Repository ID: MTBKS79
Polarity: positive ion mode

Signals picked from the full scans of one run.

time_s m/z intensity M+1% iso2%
157 154.001 1.3e4 - -
157 1336.875 1.2e4 - -
157 611.300 1.1e4 - -
157 1102.777 1.0e4 - -
159 811.378 5.0e4 13 -
159 235.176 3.9e4 - -
159 405.196 3.4e4 - -
159 304.634 3.3e4 25 -
159 311.991 2.8e4 - -
159 534.938 2.8e4 - -
159 310.004 2.7e4 - -
159 311.988 2.0e4 - -
159 405.447 1.9e4 - -
159 818.396 1.9e4 70 -
159 1104.710 1.7e4 - -
159 405.452 1.4e4 - -
159 405.207 1.3e4 - -
159 640.288 1.3e4 - -
159 818.368 1.2e4 111 -
159 376.043 1.2e4 - -
159 1495.817 1.2e4 - -
159 378.040 1.1e4 - -
159 117.589 1.1e4 - -
159 550.853 1.0e4 - -
159 223.489 9.8e3 - -
159 1220.568 8.8e3 - -
161 610.307 1.9e4 - -
161 1080.892 1.9e4 - -
161 203.096 1.3e4 - -
161 1102.620 1.2e4 - -
161 405.219 1.2e4 - -
161 266.957 9.9e3 - -
161 405.457 9.3e3 - -
163 312.998 5.5e4 - -
163 1114.556 5.2e4 107 -
163 834.410 4.7e4 89 -
163 551.353 4.7e4 - -
163 154.001 4.2e4 - -
163 811.441 3.9e4 - -
163 1101.633 3.6e4 64 22
163 311.999 3.4e4 - -
163 269.948 3.1e4 - -
163 313.992 3.1e4 - -
163 612.290 3.1e4 - -
163 304.643 2.8e4 32 -
163 608.275 2.5e4 - -
163 309.986 2.5e4 - -
163 305.143 2.4e4 - -
163 570.326 2.3e4 - -
163 626.280 2.3e4 - -
163 657.267 2.2e4 - -
163 154.999 1.9e4 - -
163 829.392 1.6e4 98 -
163 154.000 1.5e4 - -
163 154.002 1.4e4 - -
163 1361.720 1.3e4 - -
163 810.979 1.3e4 - -
163 535.273 1.3e4 - -
163 265.956 1.1e4 - -
163 1101.556 1.0e4 90 -
163 405.437 1.0e4 - -
163 154.998 1.0e4 - -
163 304.625 8.7e3 - -
166 810.341 1.8e4 - -
171 265.952 1.1e4 - -
171 311.999 1.1e4 - -
171 1233.546 9.6e3 - -
173 235.176 3.0e4 - -
173 818.368 9.7e3 - -
175 380.033 5.8e4 - -
175 1114.556 5.4e4 73 -
175 154.001 5.0e4 - -
175 834.410 4.9e4 81 -
175 641.272 4.8e4 26 -
175 405.210 4.7e4 - -
175 304.647 4.1e4 - -
175 405.461 4.0e4 - -
175 304.636 3.9e4 - -
175 269.948 3.7e4 - -
175 570.326 3.6e4 81 -
175 811.341 3.6e4 - -
175 304.644 3.4e4 - -
175 313.992 3.1e4 - -
175 1219.565 2.7e4 - -
175 657.266 2.7e4 - -
175 1123.719 2.6e4 - -
175 640.288 2.6e4 18 -
175 579.271 2.5e4 - -
175 309.986 2.4e4 - -
175 405.201 2.3e4 - -
175 154.999 2.3e4 - -
175 1116.059 2.2e4 - -
175 153.999 1.8e4 - -
175 203.095 1.7e4 - -
175 1361.213 1.6e4 - -
175 810.981 1.6e4 - -
175 1115.025 1.5e4 - -
175 153.998 1.5e4 - -
175 309.008 1.4e4 - -
175 608.266 1.4e4 - -
175 829.392 1.4e4 - -
175 1081.225 1.4e4 - -
175 154.002 1.4e4 - -
175 405.219 1.3e4 - -
175 154.998 1.3e4 - -
175 405.698 1.3e4 - -
175 1218.523 1.2e4 - -
175 550.836 1.1e4 - -
175 378.026 9.8e3 - -
179 818.899 1.6e4 - -
179 1080.219 1.2e4 248 -
188 376.039 4.8e4 - -
188 267.951 1.7e4 - -
197 236.184 3.3e4 - -
199 267.950 4.7e4 - -
199 609.238 3.9e4 21 -
199 810.338 3.4e4 81 -
199 154.001 1.9e4 - -
199 304.647 1.6e4 - -
199 307.989 1.4e4 - -
199 154.999 1.0e4 - -
199 1116.058 8.9e3 - -
201 304.642 1.8e4 58 -
203 304.641 5.8e4 - -
203 405.196 5.5e4 28 -
203 235.176 4.6e4 - -
203 311.988 4.0e4 - -
203 1360.761 3.9e4 135 -
203 405.447 3.9e4 - -
203 641.271 3.5e4 - -
203 376.034 3.1e4 - -
203 304.636 3.0e4 - -
203 1114.554 3.0e4 167 -
203 570.325 2.9e4 - -
203 1219.565 2.6e4 15 -
203 153.998 2.6e4 - -
203 1495.816 2.6e4 - -
203 551.352 2.5e4 - -
203 405.209 2.3e4 - -
203 376.029 2.2e4 - -
203 1080.888 2.2e4 - -
203 269.948 2.2e4 - -
203 405.201 2.1e4 72 -
203 834.409 2.1e4 130 -
203 304.646 2.0e4 - -
203 1081.222 1.9e4 - -
203 821.908 1.8e4 - -
203 1102.620 1.7e4 65 -
203 267.946 1.7e4 - -
203 608.274 1.7e4 - -
203 818.898 1.6e4 - -
203 405.452 1.5e4 - -
203 223.490 1.5e4 - -
203 154.002 1.5e4 - -
203 818.369 1.4e4 131 -
203 561.826 1.2e4 73 -
203 153.997 1.2e4 - -
203 561.818 1.0e4 - -
205 818.398 9.2e3 - -
208 265.955 2.6e4 - -
221 236.184 2.1e4 - -
223 312.999 9.0e3 - -
223 1101.614 8.6e3 - -
228 609.269 4.4e4 - -
228 311.992 1.3e4 - -
228 1080.890 9.4e3 - -
229 265.954 5.2e4 - -
229 304.642 4.7e4 21 -
229 236.184 4.4e4 - -
229 540.613 4.3e4 89 -
229 810.338 2.9e4 94 -
229 819.418 2.1e4 - -
229 810.957 2.1e4 - -
229 405.210 2.0e4 26 -
229 811.439 2.0e4 - -
229 1123.720 1.9e4 - -
229 405.461 1.7e4 - -
229 834.911 1.5e4 83 -
229 269.948 1.1e4 - -
229 1102.637 1.1e4 - -
229 829.391 1.0e4 - -
229 570.827 9.7e3 - -
236 1124.722 1.3e4 - -
246 311.992 2.2e4 - -
246 405.447 1.6e4 - -
246 307.989 1.3e4 - -
246 269.948 1.3e4 - -
246 818.898 8.8e3 - -
257 304.641 5.4e4 - -
257 304.634 4.3e4 - -
257 235.176 4.0e4 24 -
257 405.196 3.9e4 29 -
257 312.998 3.8e4 - -
257 641.270 3.5e4 - -
257 1101.618 3.5e4 82 -
257 405.447 3.2e4 - -
257 819.416 3.1e4 - -
257 810.454 2.8e4 - -
257 405.201 2.2e4 52 -
257 818.369 2.0e4 - -
257 1080.885 2.0e4 - -
257 153.998 1.9e4 - -
257 570.825 1.9e4 - -
257 1495.813 1.8e4 - -
257 609.314 1.7e4 - -
257 608.274 1.6e4 - -
257 1101.767 1.5e4 - -
257 378.025 1.4e4 - -
257 611.301 1.3e4 - -
257 376.029 1.2e4 - -
257 818.396 1.2e4 - -
257 154.997 1.1e4 - -
257 1337.882 1.0e4 - -
257 405.451 9.0e3 - -
263 304.643 3.2e4 47 -
263 235.183 2.4e4 - -
264 312.998 5.9e4 - -
264 380.032 5.1e4 - -
264 405.196 4.7e4 29 -
264 834.410 4.7e4 60 -
264 641.271 4.4e4 - -
264 405.210 4.3e4 - -
264 304.634 4.0e4 25 -
264 1114.555 3.8e4 142 -
264 304.636 3.7e4 27 -
264 304.646 3.4e4 - -
264 405.447 3.3e4 - -
264 405.201 2.9e4 - -
264 154.001 2.8e4 - -
264 405.451 2.7e4 - -
264 818.900 2.4e4 - -
264 570.326 2.3e4 - -
264 579.271 2.1e4 - -
264 308.978 2.0e4 - -
264 1081.224 1.9e4 - -
264 657.266 1.9e4 - -
264 829.390 1.8e4 - -
264 154.999 1.7e4 - -
264 405.470 1.6e4 - -
264 154.998 1.6e4 - -
264 153.998 1.6e4 - -
264 1080.222 1.6e4 - -
264 405.456 1.5e4 - -
264 203.097 1.5e4 - -
264 550.852 1.4e4 - -
264 154.002 1.3e4 - -
264 1279.561 1.3e4 - -
264 843.456 1.3e4 - -
264 153.999 1.3e4 - -
264 1102.778 1.3e4 - -
264 378.025 1.3e4 - -
264 1081.559 1.2e4 - -
264 154.997 1.1e4 - -
264 405.219 1.0e4 - -
264 153.997 1.0e4 - -
264 117.589 9.5e3 - -
264 117.589 9.3e3 - -
264 270.129 8.9e3 - -
269 267.952 2.0e4 - -
276 1360.764 4.6e4 147 -
276 380.032 4.2e4 - -
276 405.210 3.1e4 - -
276 405.196 3.0e4 39 -
276 834.410 2.8e4 101 -
276 405.461 2.7e4 - -
276 304.636 2.4e4 - -
276 1123.719 2.4e4 - -
276 304.646 2.1e4 - -
276 579.271 2.1e4 - -
276 570.325 2.0e4 95 -
276 269.948 2.0e4 - -
276 405.201 2.0e4 58 -
276 405.447 1.9e4 - -
276 1116.059 1.7e4 - -
276 657.266 1.6e4 - -
276 608.275 1.5e4 - -
276 405.451 1.5e4 - -
276 1369.263 1.2e4 - -
276 405.204 1.2e4 - -
276 561.843 1.1e4 - -
276 154.998 1.1e4 - -
276 154.999 1.1e4 - -
278 236.185 2.4e4 - -
282 811.903 2.2e4 - -
282 269.948 1.5e4 - -
282 154.000 1.2e4 - -
282 818.900 1.1e4 - -
286 310.002 5.9e4 13 -
286 312.998 3.4e4 - -
286 154.001 2.6e4 - -
286 154.999 1.5e4 - -
286 305.143 1.3e4 - -
286 1115.027 9.0e3 - -
286 1361.216 8.8e3 - -
296 540.947 3.1e4 - -
296 1124.722 1.3e4 32 -
299 1101.618 1.4e4 - -
307 1360.762 5.1e4 113 -
307 1119.726 4.1e4 45 -
307 641.271 3.5e4 - -
307 405.209 3.3e4 - -
307 380.032 3.3e4 - -
307 1219.563 2.8e4 - -
307 1114.553 2.7e4 153 -
307 304.636 2.7e4 - -
307 405.460 2.6e4 - -
307 570.325 2.5e4 63 -
307 154.000 2.4e4 - -
307 834.409 2.2e4 80 -
307 405.201 2.1e4 - -
307 269.948 2.1e4 - -
307 304.646 2.0e4 - -
307 1080.557 1.9e4 - -
307 608.274 1.7e4 - -
307 818.898 1.5e4 75 -
307 1102.637 1.4e4 - -
307 153.998 1.4e4 - -
307 818.366 1.3e4 112 -
307 405.452 1.3e4 - -
307 657.266 1.3e4 - -
307 154.998 1.2e4 - -
307 1369.264 1.2e4 - -
307 308.998 1.2e4 - -
307 405.457 1.1e4 - -
307 611.300 1.1e4 - -
307 308.977 1.1e4 - -
307 611.261 1.1e4 - -
307 309.986 1.0e4 - -
307 306.980 1.0e4 - -
307 405.217 9.5e3 - -
307 829.391 9.1e3 - -
307 154.997 9.1e3 - -
307 550.836 9.0e3 38 -
307 203.097 8.8e3 - -
307 154.999 8.8e3 - -
308 304.642 4.3e4 - -
308 235.183 3.3e4 - -
310 265.955 1.9e4 - -
312 304.634 4.5e4 - -
312 405.196 4.0e4 28 -
312 1101.627 3.8e4 - -
312 311.992 3.5e4 32 -
312 405.447 3.1e4 - -
312 1104.708 2.7e4 - -
312 1115.556 2.5e4 - -
312 311.988 2.4e4 - -
312 811.879 2.2e4 - -
312 1080.219 2.1e4 - -
312 818.396 2.1e4 - -
312 153.999 1.8e4 - -
312 267.949 1.7e4 - -
312 1495.808 1.5e4 - -
312 265.948 1.0e4 - -
312 810.825 9.0e3 - -
322 154.000 1.5e4 - -
322 154.999 8.9e3 - -
327 304.643 4.6e4 26 -
327 235.183 2.7e4 - -
327 380.035 2.2e4 19 -
327 154.001 1.8e4 - -
328 308.006 5.3e4 - -
328 304.634 4.7e4 - -
328 235.176 4.4e4 17 -
328 405.196 4.4e4 - -
328 311.992 3.4e4 - -
328 405.447 3.3e4 - -
328 405.207 3.0e4 - -
328 1080.556 3.0e4 - -
328 311.988 2.8e4 - -
328 818.899 2.4e4 - -
328 376.029 1.9e4 - -
328 153.998 1.9e4 - -
328 818.368 1.7e4 78 -
328 579.271 1.6e4 53 -
328 154.999 1.6e4 - -
328 154.997 1.5e4 - -
328 562.334 1.3e4 - -
328 561.819 1.1e4 77 -
328 378.025 9.7e3 - -
328 304.629 9.3e3 - -
328 309.986 9.2e3 - -
330 551.352 5.9e4 - -
330 641.272 5.5e4 20 -
330 380.032 4.9e4 - -
330 1114.555 4.5e4 120 -
330 405.210 4.3e4 - -
330 1101.633 4.2e4 62 26
330 834.410 4.1e4 95 -
330 405.461 3.9e4 - -
330 269.948 3.8e4 - -
330 570.325 3.4e4 - -
330 304.636 3.3e4 23 -
330 304.646 3.2e4 21 -
330 154.000 3.2e4 - -
330 405.201 3.0e4 - -
330 405.452 2.2e4 - -
330 657.267 2.1e4 - -
330 1081.224 2.0e4 - -
330 608.275 1.9e4 - -
330 1101.774 1.7e4 54 -
